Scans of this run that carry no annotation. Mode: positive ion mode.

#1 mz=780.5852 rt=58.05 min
387.3553|37; 388.3463|76; 389.3397|61; 390.3386|53; 391.3305|64; 392.3196|151; 393.3328|165; 394.3116|88; 611.5753|25; 638.7992|24; 639.6201|999; 640.3649|48; 721.5681|40; 762.6442|75

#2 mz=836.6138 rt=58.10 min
184.0103|761; 552.4188|21; 651.5684|999; 652.5722|98; 653.4601|38; 775.7169|57; 776.5909|650; 777.5610|310; 778.6323|80

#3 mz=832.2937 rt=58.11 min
95.0858|23; 124.9999|21; 146.9819|420; 149.0457|29; 184.0733|999; 185.0771|48; 221.0827|22; 237.0793|26; 297.0192|20; 341.3055|60; 355.0706|49; 359.0295|20; 489.2397|36; 627.5345|130; 648.5696|56; 649.5159|793; 772.5685|21; 773.5054|110

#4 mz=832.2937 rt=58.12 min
184.0200|67; 355.0854|52; 647.5623|83; 648.6929|22; 649.6271|170; 691.6561|21; 755.3805|40; 772.5778|110; 773.5811|999; 813.7313|38; 814.6421|44

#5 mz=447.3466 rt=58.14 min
85.0972|170; 99.0770|137; 141.0457|725; 148.9190|43; 289.0546|999; 307.1150|344; 430.9972|53

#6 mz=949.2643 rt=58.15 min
283.2112|179; 310.9352|204; 423.3583|180; 437.3789|144; 457.2810|289; 529.5637|209; 574.8770|250; 579.6540|157; 625.6823|274; 635.5065|184; 643.5337|173; 651.9759|196; 657.8079|128; 684.6432|289; 708.6195|118; 713.9801|182; 718.4067|115; 734.0419|292; 743.4382|241; 767.8707|199; 798.6937|121; 809.8990|355; 818.7024|155; 819.7262|116; 837.9376|222; 844.9443|115; 852.6121|150; 861.6490|251; 863.6859|186; 867.9740|209; 868.8336|284; 889.8967|398; 905.9102|368; 913.6295|262; 930.8503|565; 931.9611|999

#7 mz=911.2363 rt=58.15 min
250.9906|137; 266.9821|336; 267.9987|287; 268.9414|272; 281.0387|658; 282.0806|434; 283.0516|360; 284.1566|150; 299.1155|184; 341.0941|477; 342.0483|365; 343.0326|449; 344.0114|251; 355.1245|664; 356.0944|741; 357.2015|683; 358.1126|263; 371.1391|887; 372.1317|999; 373.1003|661; 374.2265|444; 429.1578|403; 430.1276|433; 431.0946|663; 432.1902|413; 445.1533|821; 446.1308|776; 447.1463|872; 448.1417|655; 449.1757|132; 504.2252|146; 506.3289|202; 519.2684|252; 520.2643|243; 521.2329|310; 522.2813|367

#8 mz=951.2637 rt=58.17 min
352.4016|57; 368.2028|95; 372.1932|46; 416.0630|107; 461.3820|50; 472.8115|139; 502.1854|125; 530.3194|86; 539.4739|123; 543.6996|155; 564.5282|84; 569.4308|45; 611.7252|108; 645.2946|65; 691.7073|111; 700.2910|62; 705.3940|107; 708.9006|63; 741.5625|64; 745.7267|93; 749.6384|129; 757.8556|83; 845.9189|89; 849.5455|82; 863.6346|64; 866.5712|215; 869.9052|63; 887.0117|149; 891.6758|178; 892.7776|65; 893.5521|124; 895.6494|97; 908.5117|190; 932.9928|369; 933.6447|999; 934.9413|183

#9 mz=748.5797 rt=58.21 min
184.0243|737; 185.0265|32; 364.2526|121; 385.2427|44; 605.6049|79; 606.7129|152; 607.6155|999; 624.6123|34; 730.5782|22

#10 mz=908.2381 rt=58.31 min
149.0452|120; 167.0551|37; 223.0636|159; 225.0435|109; 266.9987|49; 281.0513|253; 285.0102|383; 299.0622|298; 341.0184|237; 355.0703|999; 359.0291|380; 371.0992|24; 415.0359|40; 429.0883|86

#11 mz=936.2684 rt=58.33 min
206.9640|95; 264.8612|55; 266.0322|70; 268.1797|62; 268.9350|83; 281.0247|75; 324.9501|46; 341.0231|373; 343.0509|78; 355.0603|394; 359.0993|42; 371.1022|587; 429.1945|81; 445.1230|999; 447.2453|85; 491.0957|77; 503.1479|80; 504.7780|50; 526.3798|43; 580.5375|81; 582.2143|60; 595.5631|89; 626.5574|63; 629.7251|69; 631.3822|85; 652.5477|53; 679.5584|68; 698.0356|43; 752.8043|86; 834.6248|44; 842.7559|67; 875.5792|74; 877.6936|483; 901.7765|82; 917.7236|115; 919.0479|77

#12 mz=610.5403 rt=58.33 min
149.0451|92; 221.0845|186; 239.0950|100; 281.0515|109; 283.2637|94; 285.0103|122; 299.0625|147; 313.2751|77; 337.2743|88; 344.9753|23; 355.0705|999; 371.1022|21; 400.9854|66; 415.0371|95; 418.9948|46; 489.0574|32; 575.5022|35

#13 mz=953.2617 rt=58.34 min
261.0726|134; 275.1026|413; 343.2563|174; 355.2836|95; 383.4058|151; 405.2632|417; 430.2670|255; 431.3769|143; 437.4468|293; 445.2653|198; 549.3845|233; 559.4620|223; 561.5003|90; 593.5479|127; 607.4745|260; 612.6626|320; 627.6194|374; 635.2328|57; 649.0343|186; 669.4835|124; 697.8239|306; 712.6520|97; 762.8826|308; 770.8678|379; 798.8152|91; 834.8302|182; 838.7361|250; 892.9736|129; 894.0190|999; 894.7410|540; 917.8973|198; 934.8961|337; 935.8188|804

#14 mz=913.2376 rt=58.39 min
267.9773|209; 269.0080|229; 281.0625|385; 282.0417|276; 283.0268|475; 284.0008|282; 340.9832|264; 342.0243|334; 343.0074|502; 344.0674|396; 355.1237|329; 356.0873|325; 357.0555|650; 358.0947|406; 359.0544|235; 371.0808|411; 372.1632|603; 373.0845|889; 374.0840|607; 375.1383|273; 429.1027|206; 430.1827|267; 431.1025|523; 432.0908|581; 433.0883|223; 445.0913|226; 446.1556|410; 447.0990|881; 448.1157|999; 449.1186|580; 450.0846|375; 521.1549|298; 522.1421|297; 523.1901|383; 524.1606|236; 895.8704|200

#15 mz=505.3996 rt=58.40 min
169.1299|43; 222.1206|38; 235.1298|61; 267.2225|56; 277.2324|36; 281.0598|217; 282.0147|105; 283.1089|402; 284.0966|49; 341.1299|45; 342.9529|155; 363.2410|42; 373.3553|36; 403.1949|43; 406.9190|89; 415.1822|54; 417.1255|260; 418.0471|38; 436.4408|40; 442.4265|70; 444.4789|80; 445.4490|148; 447.3275|113; 455.5482|90; 460.2354|699; 461.1938|58; 462.2149|76; 469.4516|162; 470.3112|70; 473.9468|36; 477.5736|52; 487.4796|999; 488.3615|373; 489.1437|171; 490.2357|42; 497.1505|121

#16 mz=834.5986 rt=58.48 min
184.0119|58; 649.5769|47; 651.5732|153; 774.6785|274; 775.5686|999; 776.5388|28

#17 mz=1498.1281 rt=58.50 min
557.3552|54; 575.7344|141; 598.5577|62; 626.8213|137; 681.5486|222; 682.1809|59; 708.2042|74; 721.6252|167; 735.6790|66; 736.4906|94; 740.7255|786; 741.7930|238; 746.6748|302; 747.6764|107; 749.6268|105; 752.4595|111; 763.7053|53; 764.8177|205; 765.7095|139; 766.4675|154; 767.5956|247; 777.9185|129; 781.5105|999; 797.7639|133; 865.1569|165; 873.4430|94; 876.4412|128; 887.2695|127; 897.5364|267; 919.5143|61; 923.7072|72; 990.8966|196; 1079.0775|245; 1113.7133|98; 1216.9576|106; 1243.3442|236

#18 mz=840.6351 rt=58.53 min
183.9795|999; 184.9659|204; 185.9991|35; 655.5856|99; 780.6218|37; 781.5896|45

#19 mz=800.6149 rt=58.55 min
184.0348|803; 185.0278|24; 414.2995|48; 507.3869|29; 657.6493|41; 658.6846|57; 659.6180|250; 676.7015|20; 677.6196|94; 740.6960|30; 741.5835|28; 756.5686|105; 757.5596|999; 758.5426|30; 782.6866|45

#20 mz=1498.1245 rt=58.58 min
389.2629|92; 605.7390|121; 720.7506|187; 722.6951|93; 735.5293|569; 736.6761|706; 737.6515|223; 746.6785|394; 756.5104|126; 761.7543|346; 762.5807|886; 763.7311|672; 764.7136|999; 766.7673|299; 768.7654|191; 774.7050|122; 775.8118|107; 777.6447|106; 894.2953|113; 897.6689|177; 920.7725|211; 961.7781|93; 965.6287|150; 1062.6146|98; 1131.3564|127; 1138.1184|220; 1189.8130|108; 1241.6256|101; 1266.7112|180; 1295.1666|92; 1354.0757|106; 1357.1255|99; 1374.7386|280; 1439.2365|97; 1455.3757|128; 1480.2333|123

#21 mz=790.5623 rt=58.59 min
184.0171|213; 184.9725|33; 185.9979|21; 385.2661|135; 406.3018|420; 406.9378|21; 605.5946|999; 610.6978|52; 649.5590|239; 731.5582|33; 746.5769|30; 747.5179|209; 772.6542|93

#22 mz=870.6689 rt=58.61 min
184.0140|128; 306.0124|44; 308.0522|32; 436.4814|30; 490.4593|96; 503.3792|34; 506.4730|34; 562.8243|31; 586.3983|61; 589.6044|34; 601.7292|32; 685.6476|999; 686.8021|42; 687.6486|127; 699.9578|30; 729.6602|154; 772.6091|91; 775.3319|32; 783.4261|145; 785.5446|34; 786.7333|34; 794.6185|30; 796.7913|40; 807.7931|58; 808.8005|51; 810.6949|239; 811.6936|667; 812.7322|226; 813.7460|56; 814.7394|44; 827.5754|175; 828.5099|61; 834.7548|57; 836.6980|38; 852.7997|617; 853.6831|127

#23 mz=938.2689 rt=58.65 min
222.9176|329; 240.9309|203; 267.0564|225; 267.9298|213; 269.0021|432; 281.1868|385; 283.1410|374; 341.1049|925; 342.8758|498; 355.2635|332; 371.1502|365; 373.1709|237; 429.0355|255; 445.2556|999; 446.1157|599; 447.1821|612; 449.2053|466; 467.3126|460; 487.1379|264; 528.1927|300; 617.5131|240; 656.2961|294; 657.3713|270; 659.5482|220; 811.4303|204; 824.8763|224; 835.7383|262; 838.8335|264; 875.8591|342; 876.9022|263; 877.6582|251; 879.3667|762; 903.8481|259; 908.6838|454; 920.0564|646; 920.8185|646

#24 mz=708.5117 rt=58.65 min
184.0734|105; 185.0774|24; 439.2042|53; 495.2665|742; 551.3289|999; 607.3917|556; 663.4539|105

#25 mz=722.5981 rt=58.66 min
184.0733|999; 185.0770|261; 186.0777|115; 598.5538|136

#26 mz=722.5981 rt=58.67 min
184.0160|999; 184.9943|351; 186.0166|135; 598.6282|639

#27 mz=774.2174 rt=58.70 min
184.0229|999; 184.9813|69; 206.9644|68; 237.0198|883; 266.9760|28; 311.0353|117; 355.0450|158; 371.0740|218; 385.1984|85; 390.2374|79; 414.2306|43; 429.1350|94; 459.1613|71; 481.2739|25; 503.0524|29; 631.5991|77; 632.5989|820; 633.5731|354; 650.6327|567; 651.5672|58; 731.5179|717; 732.3843|21; 756.6608|30

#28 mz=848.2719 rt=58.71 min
183.9915|318; 185.0145|27; 250.8871|28; 266.9271|195; 280.9809|200; 297.0555|116; 325.0071|25; 340.9679|265; 355.0317|578; 371.0435|999; 428.4689|22; 429.1394|386; 445.0755|879; 503.0854|120; 519.1359|229; 564.3006|27; 593.2275|48; 663.5747|26; 664.6587|22; 665.5541|37; 706.6099|126; 707.6365|209; 788.6658|207; 789.5818|190; 802.7328|42; 803.9020|22; 804.6613|28; 829.7246|63; 830.5890|42; 831.5471|35

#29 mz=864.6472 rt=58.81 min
184.0207|999; 490.4193|28; 657.6638|25; 679.6564|154; 681.6251|20; 760.7693|26; 777.6885|23; 782.6757|134; 804.6383|32; 805.6095|67; 846.6722|55

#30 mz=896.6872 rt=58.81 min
102.9510|59; 146.9823|92; 148.8308|57; 184.0735|999; 207.9979|210; 212.1608|66; 283.8863|56; 314.1520|338; 344.0832|59; 432.2828|55; 728.9540|76; 776.6494|55

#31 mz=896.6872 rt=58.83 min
184.0735|58; 314.1713|118; 490.4592|41; 563.4265|35; 566.2390|57; 612.4897|40; 652.4869|45; 655.6698|47; 689.8594|66; 693.7108|44; 702.6757|84; 709.7542|49; 711.7174|999; 713.9077|94; 715.7643|37; 729.7028|43; 755.8044|77; 756.7101|68; 757.7727|43; 769.9641|38; 784.7969|44; 793.6542|39; 798.7321|45; 799.7034|44; 806.9890|36; 808.7018|50; 809.6445|132; 811.7810|39; 824.6633|36; 836.5950|222; 837.6190|345; 838.7397|387; 853.6322|130; 861.8434|55; 878.7476|395; 879.8192|84

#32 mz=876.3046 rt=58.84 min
184.0365|95; 371.1244|42; 372.2639|70; 506.4854|36; 543.3399|41; 577.5912|64; 578.5364|36; 579.3793|120; 580.6283|32; 589.5212|35; 593.3564|31; 603.3796|51; 620.4504|36; 639.4362|58; 641.5645|84; 642.6217|32; 692.7988|54; 693.5983|98; 694.6359|60; 788.5945|46; 790.8423|46; 795.7035|115; 797.7408|33; 799.5398|47; 800.6016|137; 801.7172|49; 814.1564|87; 817.5815|999; 818.5752|517; 819.6587|80; 833.0951|37; 842.0581|97; 847.7152|41; 858.7839|226; 859.6820|303; 860.8086|57

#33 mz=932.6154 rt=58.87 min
287.0005|95; 352.9002|175; 361.3409|74; 367.3114|76; 460.4677|81; 528.4941|80; 543.2621|92; 554.4275|104; 588.3083|88; 591.2284|114; 594.4873|190; 610.5902|75; 627.6124|966; 649.4554|104; 702.7025|84; 735.6049|71; 737.9038|73; 739.9000|96; 749.6357|310; 770.1746|146; 770.8291|94; 787.7133|103; 802.4862|89; 804.1438|82; 804.7605|197; 838.9385|82; 841.8373|129; 869.9369|648; 872.6489|319; 874.7119|150; 886.6279|95; 887.9115|88; 888.8948|71; 896.6554|148; 897.7400|98; 914.8228|999

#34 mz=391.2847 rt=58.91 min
113.0857|360; 135.0380|22; 149.0126|999; 166.9816|213; 261.0543|219; 279.1317|972; 279.7923|59; 293.3636|55; 294.3177|147; 317.3793|23; 331.2850|23; 373.3167|83; 374.2456|24

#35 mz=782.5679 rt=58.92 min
125.0001|36; 146.9821|317; 184.0735|999; 577.5194|89; 598.5544|214; 599.5591|392; 722.5475|37; 723.5558|82

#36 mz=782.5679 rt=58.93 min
184.0287|110; 364.2473|39; 365.2364|49; 366.2639|23; 390.3281|22; 391.3036|30; 392.3028|25; 418.4143|26; 419.3256|22; 598.6119|24; 599.5874|92; 641.6104|160; 722.5968|859; 723.5450|999; 724.5837|21; 764.6199|31

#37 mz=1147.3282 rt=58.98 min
267.1803|25; 281.1108|93; 282.0155|23; 341.0505|75; 342.0485|63; 343.1405|27; 355.0686|293; 356.0668|106; 357.0675|85; 371.1065|60; 372.0295|26; 417.0663|21; 429.1254|248; 430.0794|163; 431.0811|188; 445.2054|36; 447.2733|22; 503.1931|80; 504.2017|41; 505.1752|40; 577.1820|29; 578.2003|21; 874.2249|23; 875.1514|29; 1097.2224|43; 1111.5801|69; 1112.5939|244; 1113.3202|999

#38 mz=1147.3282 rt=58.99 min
267.0765|35; 281.0179|77; 282.1284|28; 325.0574|46; 341.0203|99; 342.0264|42; 355.0476|251; 356.0427|102; 371.0128|103; 372.1394|25; 429.0850|336; 430.0963|178; 445.1613|60; 446.2151|47; 503.1434|91; 504.2399|72; 577.2476|23; 578.1882|41; 873.5063|27; 1095.8262|41; 1096.5055|23; 1110.2046|21; 1112.1621|999; 1112.8829|33

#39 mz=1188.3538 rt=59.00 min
355.1748|185; 396.1888|153; 438.4691|136; 532.1226|144; 613.3539|136; 665.1271|139; 709.2360|378; 710.8803|127; 719.5120|290; 720.7180|157; 768.5466|146; 769.7100|333; 781.8060|155; 785.5760|207; 786.6907|197; 793.7911|471; 806.8201|380; 813.4908|151; 851.6193|164; 856.8828|157; 858.6453|204; 874.2454|429; 901.3953|353; 944.8374|202; 960.0176|999; 973.7988|250; 1043.6707|120; 1050.3551|188; 1090.0073|229; 1107.0565|271; 1127.4266|135; 1141.0513|117; 1153.5603|163; 1157.3644|251; 1170.0779|259; 1171.3198|319

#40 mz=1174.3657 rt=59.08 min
249.0331|41; 250.9586|59; 265.0112|30; 266.9759|141; 267.9699|48; 281.0305|329; 282.0492|129; 325.0782|75; 325.9818|47; 327.0033|41; 341.0216|393; 342.0114|139; 355.0963|932; 356.0743|470; 357.1022|28; 371.1204|242; 372.1155|138; 415.1412|56; 416.1844|38; 429.1016|999; 430.1034|588; 431.1135|58; 445.1267|195; 446.1401|156; 503.1258|342; 504.1362|293; 519.1616|75; 520.1488|69; 577.0538|65; 578.2119|56; 651.3456|33; 652.1529|40; 874.2144|32; 1096.2761|31; 1111.1827|74; 1112.2903|570

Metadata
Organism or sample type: Mus musculus
Instrument: LTQ Orbitrap Velos Pro
Time: 2 days
Method: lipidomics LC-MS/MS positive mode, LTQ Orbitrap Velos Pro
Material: lung
Study: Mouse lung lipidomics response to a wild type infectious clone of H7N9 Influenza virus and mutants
